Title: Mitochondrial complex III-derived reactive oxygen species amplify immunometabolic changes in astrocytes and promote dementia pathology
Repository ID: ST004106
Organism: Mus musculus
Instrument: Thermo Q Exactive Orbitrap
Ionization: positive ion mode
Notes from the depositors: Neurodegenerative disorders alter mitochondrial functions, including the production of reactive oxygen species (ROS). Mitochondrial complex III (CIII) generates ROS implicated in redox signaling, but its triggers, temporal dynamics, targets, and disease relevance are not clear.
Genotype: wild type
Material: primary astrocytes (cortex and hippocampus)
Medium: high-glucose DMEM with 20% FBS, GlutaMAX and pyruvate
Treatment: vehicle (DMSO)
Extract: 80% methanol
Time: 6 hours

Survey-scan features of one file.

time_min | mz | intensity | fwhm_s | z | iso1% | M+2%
11.82 | 297.034 | 3.1e5 | 11 | - | - | -
11.82 | 477.084 | 9.9e4 | 10 | - | - | -
11.82 | 206.027 | 7.0e4 | 38 | - | - | -
11.82 | 113.000 | 6.7e4 | 11 | - | - | -
11.82 | 319.016 | 6.1e4 | 10 | - | - | -
11.82 | 285.069 | 4.7e4 | 9 | - | - | -
11.82 | 178.058 | 4.4e4 | 17 | - | - | -
11.84 | 177.062 | 3.0e5 | 13 | - | - | -
11.84 | 227.063 | 2.0e5 | 13 | - | - | -
11.84 | 188.055 | 1.4e5 | 12 | - | - | -
11.84 | 215.017 | 1.1e5 | 13 | - | - | -
11.84 | 156.070 | 8.7e4 | 23 | - | - | -
11.84 | 438.100 | 7.0e4 | 9 | - | - | -
11.84 | 218.125 | 6.4e4 | 13 | - | - | -
11.84 | 268.092 | 6.0e4 | 10 | - | - | -
11.84 | 342.043 | 5.1e4 | 12 | - | - | -
11.84 | 140.082 | 4.3e4 | 41 | - | - | -
11.84 | 158.165 | 4.2e4 | 23 | - | - | -
11.86 | 204.134 | 5.4e5 | 18 | 1 | 8 | -
11.86 | 175.119 | 4.3e5 | 45 | 1 | 8 | -
11.86 | 384.114 | 1.8e5 | 12 | - | - | -
11.86 | 226.082 | 1.6e5 | 13 | - | - | -
11.86 | 438.053 | 1.1e5 | 9 | - | - | -
11.86 | 285.043 | 6.8e4 | 19 | - | - | -
11.86 | 134.056 | 5.2e4 | 10 | - | - | -
11.86 | 243.037 | 4.6e4 | 7 | - | - | -
11.86 | 319.132 | 4.5e4 | 24 | - | - | -
11.88 | 89.107 | 4.1e5 | 43 | - | - | -
11.88 | 366.087 | 2.0e5 | 9 | 1 | 21 | -
11.88 | 416.071 | 1.8e5 | 10 | - | - | -
11.88 | 308.217 | 1.1e5 | 46 | - | - | -
11.88 | 302.063 | 1.0e5 | 15 | - | - | -
11.88 | 142.050 | 9.0e4 | 21 | - | - | -
11.88 | 393.297 | 7.4e4 | 18 | - | - | -
11.88 | 147.082 | 5.7e4 | 15 | - | - | -
11.88 | 120.102 | 4.9e4 | 24 | - | - | -
11.88 | 190.082 | 4.7e4 | 6 | - | - | -
11.88 | 351.187 | 4.6e4 | 11 | - | - | -
11.88 | 327.043 | 4.5e4 | 7 | - | - | -
11.90 | 244.079 | 5.1e5 | 10 | 1 | 11 | -
11.90 | 105.042 | 5.0e5 | 17 | - | - | -
11.90 | 233.149 | 4.8e5 | 12 | 1 | 13 | -
11.90 | 147.113 | 3.1e5 | 39 | - | - | -
11.90 | 146.045 | 2.4e5 | 13 | - | - | -
11.90 | 206.152 | 2.3e5 | 30 | - | - | -
11.90 | 118.050 | 2.0e5 | 15 | - | - | -
11.90 | 261.120 | 1.2e5 | 17 | - | - | -
11.90 | 190.118 | 1.2e5 | 13 | - | - | -
11.90 | 391.101 | 1.1e5 | 11 | - | - | -
11.90 | 156.083 | 1.0e5 | 23 | - | - | -
11.90 | 319.160 | 1.0e5 | 11 | - | - | -
11.90 | 100.039 | 9.9e4 | 15 | - | - | -
11.90 | 118.090 | 7.1e4 | 152 | - | - | -
11.90 | 301.016 | 6.7e4 | 12 | - | - | -
11.90 | 281.029 | 6.6e4 | 13 | - | - | -
11.90 | 142.035 | 6.4e4 | 27 | - | - | -
11.90 | 327.007 | 6.0e4 | 58 | - | - | -
11.90 | 442.035 | 4.7e4 | 7 | - | - | -
11.90 | 138.066 | 4.1e4 | 26 | - | - | -
11.90 | 247.093 | 3.9e4 | 28 | - | - | -
11.92 | 178.071 | 1.6e5 | 17 | - | - | -
11.92 | 292.102 | 1.3e5 | 12 | - | - | -
11.92 | 220.003 | 1.3e5 | 15 | - | - | -
11.92 | 280.043 | 8.9e4 | 15 | - | - | -
11.92 | 383.115 | 7.7e4 | 10 | - | - | -
11.92 | 343.012 | 6.8e4 | 8 | - | - | -
11.92 | 284.085 | 4.9e4 | 7 | - | - | -
11.92 | 133.097 | 4.3e4 | 12 | - | - | -
11.92 | 72.068 | 4.2e4 | 34 | - | - | -
11.92 | 191.139 | 4.2e4 | 17 | - | - | -
11.94 | 344.058 | 3.6e5 | 11 | 1 | 17 | 15
11.94 | 219.134 | 2.4e5 | 13 | - | - | -
11.94 | 262.103 | 2.2e5 | 24 | 1 | 14 | -
11.94 | 250.051 | 1.7e5 | 18 | - | - | -
11.94 | 304.087 | 1.6e5 | 17 | - | - | -
11.94 | 299.121 | 1.6e5 | 10 | - | - | -
11.94 | 424.064 | 1.1e5 | 6 | - | - | -
11.94 | 290.084 | 1.0e5 | 13 | - | - | -
11.94 | 325.092 | 1.0e5 | 12 | - | - | -
11.94 | 477.026 | 8.8e4 | 7 | - | - | -
11.94 | 485.077 | 7.3e4 | 7 | - | - | -
11.94 | 289.161 | 7.2e4 | 13 | - | - | -
11.94 | 290.145 | 6.4e4 | 12 | - | - | -
11.94 | 467.126 | 6.4e4 | 10 | - | - | -
11.94 | 185.990 | 6.4e4 | 15 | - | - | -
11.94 | 152.070 | 6.0e4 | 358 | - | - | -
11.94 | 198.097 | 4.8e4 | 17 | - | - | -
11.94 | 322.025 | 4.8e4 | 5 | - | - | -
11.94 | 402.991 | 4.5e4 | 5 | - | - | -
11.94 | 219.026 | 4.3e4 | 7 | - | - | -
11.94 | 282.034 | 3.9e4 | 7 | - | - | -
11.96 | 177.102 | 3.9e5 | 32 | 1 | 11 | -
11.96 | 260.053 | 2.9e5 | 12 | - | - | -
11.96 | 140.011 | 2.8e5 | 12 | - | - | -
11.96 | 195.003 | 2.5e5 | 10 | - | - | -
11.96 | 72.081 | 2.4e5 | 46 | - | - | -
11.96 | 314.039 | 2.2e5 | 10 | - | - | -
11.96 | 205.035 | 2.0e5 | 12 | - | - | -
11.96 | 247.140 | 2.0e5 | 12 | - | - | -
11.96 | 375.053 | 1.9e5 | 10 | 1 | 20 | -
11.96 | 336.021 | 1.3e5 | 10 | - | - | -
11.96 | 305.027 | 1.3e5 | 10 | - | - | -
11.96 | 377.035 | 1.2e5 | 9 | - | - | -
11.96 | 259.128 | 9.9e4 | 9 | - | - | -
11.96 | 216.066 | 8.7e4 | 17 | - | - | -
11.96 | 190.047 | 7.7e4 | 11 | - | - | -
11.96 | 455.058 | 7.2e4 | 6 | - | - | -
11.96 | 401.072 | 5.6e4 | 5 | - | - | -
11.96 | 367.003 | 5.4e4 | 6 | - | - | -
11.96 | 289.079 | 4.3e4 | 11 | - | - | -
11.96 | 218.186 | 4.3e4 | 15 | - | - | -
11.96 | 102.066 | 4.0e4 | 26 | - | - | -
11.96 | 449.110 | 3.9e4 | 8 | - | - | -
11.98 | 268.102 | 4.5e5 | 16 | 1 | 12 | -
11.98 | 265.043 | 1.4e5 | 12 | - | - | -
11.98 | 314.095 | 9.3e4 | 9 | - | - | -
11.98 | 216.985 | 6.6e4 | 10 | - | - | -
11.98 | 206.653 | 6.2e4 | 21 | - | - | -
11.98 | 156.071 | 6.0e4 | 7 | - | - | -
11.98 | 257.074 | 5.5e4 | 7 | - | - | -
11.98 | 284.053 | 5.5e4 | 16 | - | - | -
11.98 | 353.114 | 4.4e4 | 15 | - | - | -
12.00 | 98.984 | 1.8e5 | 11 | - | - | -
12.00 | 224.066 | 4.8e4 | 6 | - | - | -
12.00 | 120.966 | 4.6e4 | 10 | - | - | -
12.00 | 277.043 | 4.5e4 | 9 | - | - | -
12.00 | 296.037 | 4.2e4 | 10 | - | - | -
12.00 | 308.076 | 3.9e4 | 27 | - | - | -
12.02 | 176.066 | 2.1e5 | 12 | - | - | -
12.02 | 198.087 | 1.8e5 | 12 | - | - | -
12.02 | 187.071 | 1.5e5 | 11 | - | - | -
12.02 | 198.037 | 1.1e5 | 10 | - | - | -
12.02 | 245.056 | 9.3e4 | 13 | - | - | -
12.02 | 569.055 | 5.2e4 | 11 | - | - | -
12.02 | 270.148 | 4.7e4 | 16 | - | - | -
12.02 | 152.082 | 4.3e4 | 71 | - | - | -
12.02 | 184.181 | 4.2e4 | 49 | - | - | -
12.04 | 191.066 | 3.3e5 | 13 | - | - | -
12.04 | 492.125 | 2.4e5 | 13 | - | - | -
12.04 | 406.038 | 1.0e5 | 11 | - | - | -
12.04 | 494.080 | 6.9e4 | 6 | - | - | -
12.04 | 758.567 | 4.1e4 | 18 | - | - | -
12.06 | 414.075 | 2.0e5 | 9 | 1 | 29 | -
12.06 | 375.043 | 1.4e5 | 11 | - | - | -
12.06 | 384.056 | 7.8e4 | 11 | - | - | -
12.06 | 413.028 | 5.5e4 | 7 | - | - | -
12.06 | 357.020 | 5.0e4 | 9 | - | - | -
12.06 | 618.272 | 4.8e4 | 7 | - | - | -
12.08 | 519.178 | 6.9e4 | 16 | - | - | -
12.08 | 375.031 | 4.0e4 | 9 | - | - | -
12.08 | 125.000 | 4.0e4 | 27 | - | - | -
12.10 | 564.097 | 2.6e5 | 10 | - | - | -
12.10 | 468.182 | 1.1e5 | 12 | - | - | -
12.10 | 261.200 | 9.9e4 | 18 | - | - | -
12.10 | 775.132 | 9.3e4 | 9 | - | - | -
12.10 | 267.097 | 7.2e4 | 13 | - | - | -
12.10 | 446.128 | 5.6e4 | 9 | - | - | -
12.10 | 99.074 | 5.1e4 | 79 | - | - | -
12.10 | 263.049 | 4.7e4 | 21 | - | - | -
12.10 | 503.149 | 4.5e4 | 6 | - | - | -
12.10 | 217.082 | 4.5e4 | 17 | - | - | -
12.10 | 676.069 | 4.1e4 | 6 | - | - | -
12.12 | 213.040 | 4.8e5 | 11 | - | - | -
12.12 | 445.060 | 4.8e5 | 10 | 1 | 9 | -
12.12 | 216.014 | 4.1e5 | 13 | - | - | -
12.12 | 325.101 | 3.2e5 | 9 | - | - | -
12.12 | 395.108 | 3.0e5 | 10 | 1 | 14 | -
12.12 | 316.065 | 2.2e5 | 11 | 1 | 23 | -
12.12 | 275.038 | 2.0e5 | 12 | - | - | -
12.12 | 639.072 | 2.0e5 | 11 | 1 | 27 | -
12.12 | 845.149 | 1.8e5 | 7 | - | - | -
12.12 | 656.095 | 1.7e5 | 9 | - | - | -
12.12 | 194.032 | 1.3e5 | 11 | - | - | -
12.12 | 434.110 | 1.2e5 | 10 | - | - | -
12.12 | 427.037 | 1.0e5 | 10 | - | - | -
12.12 | 867.126 | 9.5e4 | 7 | - | - | -
12.12 | 850.107 | 8.2e4 | 9 | - | - | -
12.12 | 409.026 | 7.4e4 | 9 | - | - | -
12.12 | 136.048 | 7.3e4 | 12 | - | - | -
12.12 | 122.995 | 6.8e4 | 9 | - | - | -
12.12 | 493.128 | 5.0e4 | 10 | - | - | -
12.12 | 307.091 | 4.6e4 | 6 | - | - | -
12.12 | 123.979 | 4.6e4 | 6 | - | - | -
12.12 | 227.125 | 4.6e4 | 7 | - | - | -
12.12 | 340.123 | 4.1e4 | 11 | - | - | -
12.12 | 214.099 | 3.9e4 | 11 | - | - | -
12.14 | 290.020 | 3.7e5 | 13 | - | - | -
12.14 | 519.126 | 2.6e5 | 11 | 1 | 17 | -
12.14 | 195.016 | 2.0e5 | 9 | - | - | -
12.14 | 491.032 | 1.7e5 | 13 | 1 | 27 | -
12.14 | 315.079 | 1.6e5 | 9 | - | - | -
12.14 | 826.189 | 1.6e5 | 11 | 1 | 24 | -
12.14 | 343.112 | 1.2e5 | 7 | - | - | -
12.14 | 483.045 | 1.2e5 | 10 | - | - | -
12.14 | 186.034 | 1.2e5 | 76 | - | - | -
12.14 | 510.027 | 1.1e5 | 13 | - | - | -
12.14 | 249.999 | 8.3e4 | 13 | - | - | -
12.14 | 535.094 | 8.1e4 | 10 | - | - | -
12.14 | 445.047 | 8.0e4 | 9 | - | - | -
12.14 | 270.096 | 6.4e4 | 11 | - | - | -
